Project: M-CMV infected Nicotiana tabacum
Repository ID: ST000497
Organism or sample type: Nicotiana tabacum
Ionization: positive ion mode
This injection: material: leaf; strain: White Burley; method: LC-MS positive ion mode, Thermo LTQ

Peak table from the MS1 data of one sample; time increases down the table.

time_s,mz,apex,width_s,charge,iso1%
204,390.5,1.8e4,6,-,-
204,493.9,1.7e4,5,-,-
204,435.8,5.7e4,3,-,-
204,429.4,4.4e4,3,-,-
204,431.4,3.5e4,3,1,26
204,458.2,3.0e4,4,-,-
204,430.5,2.6e4,6,-,-
204,506.8,2.4e4,2,-,-
204,246.0,2.2e4,7,-,-
204,419.2,2.2e4,5,-,-
204,451.4,2.2e4,7,-,-
204,541.5,1.9e4,3,-,-
204,543.5,1.9e4,4,-,-
204,252.2,1.8e4,3,-,-
204,309.3,1.7e4,3,-,-
204,415.8,1.7e4,4,-,-
204,516.1,1.6e4,8,-,-
204,257.1,1.6e4,4,-,-
204,459.3,1.6e4,5,-,-
204,464.5,1.6e4,8,-,-
204,509.8,1.5e4,2,-,-
204,427.0,7.2e4,2,-,-
204,296.0,4.7e4,15,-,-
204,538.2,4.0e4,2,-,-
204,444.4,3.6e4,3,-,-
204,491.5,2.9e4,2,-,-
204,539.2,2.7e4,4,1,36
204,535.3,2.2e4,2,-,-
204,436.4,2.2e4,5,-,-
204,536.2,2.2e4,4,-,-
204,517.5,2.1e4,4,-,-
204,616.5,1.7e4,4,-,-
205,685.7,4.7e4,4,1,43
205,295.5,3.4e4,5,-,-
205,507.3,2.1e4,6,-,-
205,495.2,1.8e4,10,-,-
205,345.4,1.7e4,7,-,-
205,885.8,1.5e4,4,1,57
205,446.3,2.4e4,3,-,-
205,567.6,1.8e4,8,-,-
206,718.2,2.3e4,3,1,42
206,410.3,2.1e4,5,-,-
206,427.5,7.0e4,2,-,-
206,835.7,6.9e4,4,1,58
206,303.4,6.5e4,3,-,-
206,869.7,6.4e4,3,1,47
206,298.1,6.3e4,2,1,28
206,344.4,5.1e4,4,-,-
206,291.3,3.8e4,2,-,-
206,535.6,2.6e4,4,-,-
206,494.7,2.6e4,4,-,-
206,452.3,1.9e4,4,-,-
206,370.3,1.9e4,2,-,-
206,447.2,1.8e4,6,-,-
206,262.3,1.5e4,6,-,-
207,182.9,4.2e4,3,-,-
207,173.1,4.2e4,2,-,-
207,270.2,4.7e4,2,-,-
207,867.8,2.6e4,3,1,40
207,461.2,1.9e4,10,-,-
207,498.3,1.6e4,6,1,51
207,578.1,1.6e4,2,-,-
207,442.7,5.5e4,4,-,-
207,459.6,4.0e4,4,-,-
207,434.3,2.1e4,6,-,-
207,460.5,2.0e4,13,-,-
208,442.9,6.1e4,6,-,-
208,175.0,3.5e4,2,-,-
208,523.6,3.0e4,3,-,-
208,242.3,2.4e4,2,-,-
208,272.2,2.2e4,9,-,-
208,511.2,1.7e4,3,-,-
208,462.6,1.6e4,3,-,-
208,433.6,1.6e4,3,-,-
208,381.3,7.6e4,2,1,33
208,608.6,3.6e4,2,1,37
208,313.1,2.8e4,3,-,-
208,714.6,2.6e4,2,1,62
208,463.7,2.2e4,7,-,-
208,359.3,2.0e4,4,-,-
208,233.3,1.8e4,8,-,-
208,314.0,1.8e4,3,-,-
209,378.1,5.4e4,2,-,-
209,195.1,4.7e4,17,-,-
209,499.9,1.9e4,3,-,-
209,379.2,5.9e4,4,-,-
209,482.2,3.2e4,3,-,-
209,176.1,2.9e4,6,-,-
209,380.3,2.6e4,6,-,-
209,487.4,2.5e4,2,-,-
209,642.2,1.8e4,2,1,53
209,377.2,1.8e4,3,-,-
210,208.1,2.4e4,5,-,-
210,574.3,1.6e4,3,-,-
210,232.1,4.5e4,4,-,-
210,538.3,3.8e4,3,-,-
210,328.3,3.0e4,2,-,-
210,537.5,2.6e4,3,-,-
210,292.3,2.2e4,3,-,-
210,148.0,1.9e4,20,-,-
